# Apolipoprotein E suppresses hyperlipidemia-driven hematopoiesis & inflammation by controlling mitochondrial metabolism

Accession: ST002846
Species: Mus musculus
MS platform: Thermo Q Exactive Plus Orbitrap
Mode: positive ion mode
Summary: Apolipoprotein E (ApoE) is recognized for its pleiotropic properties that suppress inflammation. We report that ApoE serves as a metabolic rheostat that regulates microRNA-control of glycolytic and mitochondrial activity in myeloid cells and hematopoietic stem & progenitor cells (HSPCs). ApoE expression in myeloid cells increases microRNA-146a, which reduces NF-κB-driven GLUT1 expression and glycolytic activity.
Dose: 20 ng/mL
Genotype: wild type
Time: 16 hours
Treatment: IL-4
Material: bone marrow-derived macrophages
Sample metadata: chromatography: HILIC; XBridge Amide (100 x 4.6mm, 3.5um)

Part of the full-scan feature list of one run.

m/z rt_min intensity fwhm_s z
685.030 5.86 1.3e5 9 -
641.106 5.86 1.2e5 7 -
664.419 5.86 1.2e5 9 -
689.432 5.86 1.1e5 7 -
715.004 5.86 1.1e5 7 -
702.541 5.86 1.1e5 9 -
724.898 5.86 9.9e4 12 -
693.735 5.86 9.8e4 10 -
744.578 5.86 9.4e4 10 -
700.105 5.86 9.0e4 10 -
734.795 5.86 8.7e4 9 -
719.781 5.86 8.0e4 7 3
654.514 5.86 7.9e4 7 -
61.040 5.89 2.0e5 19 -
636.503 5.89 1.8e5 9 -
184.057 5.89 1.8e5 24 -
680.625 5.89 1.5e5 14 -
704.996 5.89 1.0e5 7 -
225.083 5.89 9.1e4 24 -
200.034 5.92 1.7e5 22 -
241.060 5.92 7.6e4 24 -
220.045 5.92 6.7e4 17 -
203.062 5.92 6.5e4 21 -
102.066 5.95 7.0e4 31 -
757.270 6.15 7.0e4 19 -
526.314 6.18 1.4e5 9 -
200.107 6.21 8.6e4 17 -
765.006 6.21 7.6e4 17 -
744.628 6.26 6.5e4 21 -
766.012 6.29 6.7e4 12 -
132.987 6.35 7.0e4 29 -
146.165 6.38 6.9e5 19 -
223.058 6.38 1.3e5 51 -
761.469 6.38 1.2e5 10 -
278.956 6.38 1.1e5 24 -
262.977 6.38 7.9e4 26 -
146.117 6.41 1.1e6 12 1
186.995 6.43 2.2e5 22 -
222.055 6.46 1.5e6 82 -
136.062 6.46 1.3e6 22 -
172.119 6.46 1.2e6 12 -
237.979 6.46 2.2e5 39 -
206.027 6.46 1.9e5 34 -
247.004 6.46 9.3e4 27 -
175.001 6.46 8.5e4 17 -
180.978 6.46 8.5e4 15 -
323.039 6.46 7.5e4 22 -
148.961 6.46 6.8e4 29 -
152.022 6.49 1.4e6 14 -
206.077 6.49 9.4e5 87 1
260.185 6.49 5.5e5 20 1
222.005 6.49 5.1e5 37 -
199.039 6.49 2.8e5 44 -
177.074 6.49 1.8e5 14 -
229.104 6.49 1.2e5 25 -
767.478 6.49 1.0e5 29 -
154.020 6.49 8.7e4 12 -
126.055 6.49 6.9e4 60 -
151.071 6.52 1.4e5 17 -
124.024 6.52 1.2e5 49 -
228.122 6.52 7.2e4 7 -
115.063 6.55 2.9e5 17 -
199.999 6.55 2.2e5 39 -
137.046 6.55 1.9e5 20 -
150.112 6.55 1.6e5 19 -
213.196 6.55 1.3e5 10 -
114.062 6.58 1.9e5 10 -
114.069 6.58 1.4e5 17 -
258.170 6.58 9.4e4 25 -
126.077 6.58 7.2e4 54 -
110.071 6.58 7.2e4 14 -
200.103 6.58 7.1e4 19 -
86.071 6.60 1.4e5 17 -
304.211 6.60 8.7e4 15 -
114.070 6.63 2.1e5 15 -
114.063 6.63 2.0e5 14 -
100.112 6.63 1.7e5 17 -
114.062 6.63 1.5e5 19 -
240.065 6.63 1.1e5 41 -
166.054 6.63 1.1e5 43 -
185.021 6.63 8.8e4 44 -
185.059 6.63 7.4e4 25 -
397.126 6.66 1.3e5 39 -
279.093 6.66 7.4e4 50 -
817.750 6.66 6.6e4 14 -
224.088 6.69 1.9e5 84 -
152.107 6.69 1.5e5 8 -
116.107 6.69 1.3e5 12 -
240.027 6.69 9.3e4 48 -
241.049 6.72 6.8e5 43 -
183.061 6.72 4.8e5 43 1
200.023 6.72 4.7e5 34 -
184.045 6.72 1.6e5 34 -
788.116 6.72 7.8e4 10 -
125.071 6.72 7.7e4 52 -
225.072 6.75 3.7e5 43 -
140.001 6.75 3.5e5 43 -
272.185 6.75 2.1e5 20 -
100.076 6.75 1.1e5 15 -
810.940 6.75 1.1e5 17 -
102.128 6.75 1.0e5 10 -
111.092 6.75 7.0e4 50 -
101.071 6.80 5.0e5 58 -
96.922 6.80 3.3e5 46 -
139.050 6.80 3.2e5 19 -
80.948 6.80 2.0e5 21 -
243.134 6.80 1.3e5 15 -
175.107 6.80 1.2e5 20 -
188.128 6.80 1.2e5 34 -
98.919 6.80 1.1e5 19 -
275.160 6.80 9.7e4 15 -
240.101 6.80 9.3e4 12 -
121.040 6.80 8.9e4 19 -
266.105 6.80 6.5e4 34 -
302.196 6.83 6.5e5 14 1
247.166 6.83 6.4e5 29 -
214.088 6.83 2.7e5 12 -
195.081 6.83 2.2e5 15 -
194.117 6.83 2.1e5 57 -
127.073 6.83 1.4e5 17 -
113.107 6.83 1.2e5 42 -
266.138 6.83 1.1e5 15 -
209.128 6.83 1.1e5 16 -
134.060 6.83 1.0e5 24 -
789.291 6.83 1.0e5 17 -
168.960 6.83 9.8e4 19 -
121.974 6.83 8.4e4 35 -
196.077 6.86 8.3e5 15 1
152.070 6.86 5.0e5 19 -
198.010 6.86 4.3e5 26 -
177.102 6.86 1.9e5 7 -
160.075 6.86 1.7e5 7 -
156.984 6.86 1.4e5 37 -
200.007 6.86 1.3e5 26 -
172.169 6.86 1.0e5 7 -
425.137 6.86 9.5e4 16 -
170.073 6.86 7.9e4 16 -
209.987 6.89 2.2e5 33 -
228.098 6.89 2.1e5 17 -
224.149 6.89 6.8e4 39 -
718.020 6.92 1.5e5 69 -
152.983 6.92 7.4e4 33 -
199.180 6.95 6.9e5 9 -
526.258 6.95 2.0e5 10 -
170.117 6.95 9.5e4 26 -
185.165 6.97 8.6e5 9 1
244.154 6.97 4.3e5 19 1
112.050 6.97 2.4e5 19 -
714.026 6.97 6.7e4 33 -
124.087 7.00 2.6e5 55 -
108.081 7.03 9.8e4 9 -
146.117 7.03 8.4e4 19 -
123.092 7.03 7.0e4 29 -
170.129 7.06 1.8e5 31 -
716.023 7.06 1.3e5 47 -
88.087 7.06 1.2e5 7 -
300.201 7.09 6.4e4 38 -
240.144 7.12 1.2e5 38 -
144.982 7.15 1.2e6 18 -
118.123 7.15 8.8e5 9 -
138.091 7.15 2.8e5 9 -
99.092 7.15 7.4e4 11 -
307.122 7.21 1.1e5 7 -
134.117 7.24 7.9e5 9 -
152.107 7.24 8.1e4 14 -
160.133 7.24 6.7e4 16 -
130.097 7.27 1.7e5 9 -
188.070 7.33 1.4e6 17 1
74.071 7.33 6.1e5 9 -
116.107 7.33 1.9e5 17 -
118.065 7.33 1.6e5 19 -
276.180 7.33 1.6e5 19 -
737.989 7.33 1.1e5 64 -
130.159 7.33 7.4e4 30 -
112.062 7.33 7.4e4 30 -
722.014 7.33 6.9e4 35 -
207.113 7.36 5.0e5 17 1
144.081 7.36 1.6e5 16 -
275.160 7.36 1.1e5 9 -
149.060 7.36 9.1e4 7 -
103.054 7.36 7.0e4 16 -
79.894 7.36 6.7e4 34 -
166.079 7.38 2.3e5 15 -
148.133 7.38 1.4e5 7 -
159.092 7.38 1.2e5 17 -
731.998 7.41 2.6e5 67 -
662.058 7.41 1.6e5 40 -
131.049 7.41 1.4e5 14 -
146.060 7.41 8.8e4 17 -
707.074 7.44 1.4e6 40 -
104.111 7.44 1.2e6 9 -
226.091 7.44 1.1e6 9 -
104.068 7.44 1.0e6 7 -
444.056 7.44 7.3e5 45 -
88.076 7.44 7.1e5 9 -
104.098 7.44 6.2e5 7 -
501.053 7.44 5.6e5 43 -
104.114 7.44 5.6e5 9 -
104.100 7.44 5.1e5 7 -
124.076 7.44 3.0e5 9 -
875.069 7.44 2.8e5 33 -
876.068 7.44 2.7e5 29 1
132.096 7.44 2.6e5 7 -
192.121 7.44 2.6e5 9 -
447.051 7.44 1.8e5 38 -
339.048 7.44 1.7e5 38 -
250.127 7.44 1.7e5 7 -
720.017 7.44 1.4e5 45 -
167.083 7.44 1.2e5 16 -
206.094 7.44 6.6e4 12 -
60.081 7.47 6.7e5 9 -
718.056 7.47 4.0e5 40 -
425.137 7.47 2.9e5 7 -
225.095 7.47 2.8e5 10 -
166.093 7.47 2.4e5 14 -
103.613 7.47 2.3e5 9 -
76.076 7.47 2.3e5 9 -
86.060 7.47 2.1e5 9 -
450.047 7.47 2.0e5 45 -
337.051 7.47 1.2e5 14 -
417.554 7.47 1.0e5 36 -
713.562 7.47 8.4e4 36 -
725.048 7.47 7.9e4 22 -
166.166 7.47 7.3e4 14 -
166.006 7.47 6.7e4 12 -
551.061 7.50 4.2e5 47 -
442.059 7.50 3.0e5 43 -
130.065 7.50 1.2e5 19 -
190.086 7.50 1.1e5 19 -
557.051 7.50 9.2e4 26 -
146.980 7.53 1.5e6 19 -
157.097 7.53 1.5e6 7 -
148.097 7.53 1.2e5 17 -
150.058 7.53 1.2e5 19 -
730.000 7.53 1.1e5 49 -
711.132 7.53 9.9e4 38 -
341.045 7.53 9.5e4 24 -
79.229 7.55 5.8e5 40 -
448.050 7.55 5.0e5 45 -
79.007 7.55 4.8e5 40 -
79.451 7.55 4.6e5 40 -
132.096 7.55 3.9e5 20 -
342.044 7.55 3.7e5 47 -
79.227 7.55 3.0e5 40 -
874.071 7.55 3.0e5 33 -
872.073 7.55 2.8e5 38 -
79.005 7.55 2.5e5 40 -
79.449 7.55 2.5e5 40 -
445.054 7.55 2.4e5 45 -
79.672 7.55 2.4e5 40 -
78.785 7.55 2.2e5 40 -
660.062 7.55 2.2e5 38 -
395.047 7.55 1.8e5 40 -
181.037 7.55 1.3e5 38 -
79.671 7.55 1.2e5 38 -
708.072 7.55 1.1e5 34 -
870.076 7.55 1.0e5 36 -
473.553 7.55 9.4e4 17 -
79.894 7.55 8.4e4 17 -
552.060 7.58 6.9e5 40 -
497.059 7.58 6.0e5 40 -
60.056 7.58 4.1e5 8 -
391.053 7.58 3.1e5 47 -
285.047 7.58 3.0e5 43 -
606.061 7.58 2.8e5 38 -
174.112 7.58 1.9e5 10 -
287.044 7.58 1.7e5 45 -
713.091 7.58 1.4e5 40 -
664.056 7.58 7.6e4 38 -
130.050 7.61 8.1e5 12 -
715.086 7.61 1.2e5 14 -
156.102 7.61 1.2e5 12 -
358.207 7.61 7.2e4 7 -
470.557 7.61 6.6e4 14 -
460.120 7.67 8.4e5 9 1
873.072 7.67 2.9e5 34 -
120.102 7.67 2.9e5 10 -
609.056 7.67 2.0e5 40 -
720.053 7.67 1.6e5 25 -
311.548 7.67 7.7e4 10 -
418.553 7.70 1.3e5 45 -
656.067 7.70 1.1e5 36 -
90.091 7.73 1.1e6 14 -
553.058 7.73 5.9e5 40 -
177.043 7.73 3.8e5 47 -
283.050 7.73 1.8e5 48 -
419.551 7.73 1.4e5 26 -
314.181 7.73 1.1e5 9 -
472.554 7.73 8.9e4 17 -
338.050 7.75 1.1e6 45 -
446.053 7.75 8.6e5 45 -
721.053 7.75 8.1e5 40 -
340.047 7.75 8.1e5 47 -
716.059 7.75 8.1e5 40 -
499.056 7.75 6.7e5 40 -
336.053 7.75 5.4e5 38 -
554.056 7.75 5.3e5 40 -
710.069 7.75 4.9e5 40 -
605.062 7.75 4.1e5 38 -
607.059 7.75 3.7e5 40 1
555.054 7.75 3.6e5 36 -
179.040 7.75 3.5e5 41 -
393.050 7.75 3.1e5 43 -
550.063 7.75 2.9e5 38 -
503.050 7.75 2.4e5 40 -
556.053 7.75 2.4e5 33 -
723.050 7.75 2.3e5 38 -
173.092 7.75 2.3e5 20 -
658.065 7.75 2.2e5 40 -
495.062 7.75 2.0e5 45 -
604.064 7.75 1.8e5 40 -
174.076 7.75 1.7e5 17 -
603.064 7.75 1.6e5 40 -
871.075 7.75 1.5e5 36 -
134.044 7.75 1.4e5 10 -
715.112 7.75 1.2e5 14 -
78.784 7.75 1.2e5 38 -
713.129 7.75 1.1e5 36 -
471.556 7.75 1.0e5 36 -
197.092 7.75 1.0e5 22 -
505.047 7.75 9.8e4 33 -
148.080 7.75 9.1e4 17 -
364.551 7.75 8.6e4 36 -
443.057 7.75 8.4e4 17 -
344.041 7.75 8.3e4 38 -
714.562 7.75 8.1e4 15 -
365.550 7.75 8.0e4 10 -
611.051 7.75 7.8e4 20 -
878.064 7.75 7.6e4 29 -
158.957 7.75 7.2e4 19 -
171.076 7.78 3.6e5 17 -
189.087 7.78 1.7e5 15 -
389.056 7.78 1.4e5 41 -
303.199 7.78 8.5e4 17 -
106.050 7.78 7.5e4 22 -
187.096 7.78 6.7e4 13 -
130.050 7.81 1.5e6 15 1
268.104 7.81 2.0e5 35 -
735.992 7.81 1.9e5 67 -
162.112 7.81 1.1e5 27 -
152.038 7.81 9.6e4 17 -
203.081 7.81 9.1e4 10 -
215.139 7.81 6.4e4 10 -
128.070 7.84 7.9e5 44 -
270.154 7.84 7.0e5 7 -
158.081 7.84 4.1e5 23 -
159.065 7.84 4.0e5 12 -
217.082 7.84 3.1e5 7 -
120.065 7.84 2.9e5 42 -
137.046 7.84 2.4e5 22 -
253.128 7.84 2.2e5 8 -
76.039 7.84 1.8e5 70 -
146.027 7.84 1.5e5 23 -
159.091 7.84 1.3e5 10 -
296.115 7.84 1.2e5 10 -
156.959 7.84 1.1e5 32 -
180.101 7.84 9.7e4 30 -
130.159 7.84 6.8e4 25 -
134.117 7.86 1.2e6 15 -
133.099 7.86 7.5e5 7 -
136.062 7.86 7.4e5 45 -
309.126 7.86 7.0e5 13 -
202.107 7.86 6.7e5 8 -
172.097 7.86 6.1e5 13 -
189.058 7.86 5.8e5 7 -
190.107 7.86 5.3e5 13 -
129.066 7.86 4.3e5 33 -
144.065 7.86 4.0e5 20 -
391.072 7.86 3.8e5 13 -
188.092 7.86 2.4e5 8 -
733.995 7.86 2.4e5 69 -
182.080 7.86 2.3e5 17 -
154.061 7.86 2.3e5 10 -
290.196 7.86 2.3e5 8 -
292.175 7.86 2.3e5 8 -
69.070 7.86 2.1e5 10 -
204.087 7.86 2.0e5 10 -
276.180 7.86 1.8e5 22 -
103.955 7.86 1.7e5 39 -
148.097 7.86 1.7e5 17 -
275.110 7.86 1.7e5 12 -
155.070 7.86 1.6e5 15 -
114.055 7.86 1.5e5 23 -
226.107 7.86 1.5e5 7 -
85.028 7.86 1.4e5 12 -
311.125 7.86 1.3e5 10 -
313.104 7.86 1.3e5 7 -
348.201 7.86 1.2e5 7 -
154.086 7.86 1.1e5 15 -
105.953 7.86 1.1e5 15 -
124.039 7.86 1.1e5 48 -
196.097 7.86 1.1e5 12 -
200.164 7.86 1.0e5 45 -
186.076 7.86 1.0e5 8 -
77.071 7.86 9.9e4 47 -
161.092 7.86 9.6e4 12 -
176.092 7.86 9.1e4 18 -
181.097 7.86 9.1e4 13 -
203.139 7.86 9.0e4 17 -
172.133 7.86 8.5e4 18 -
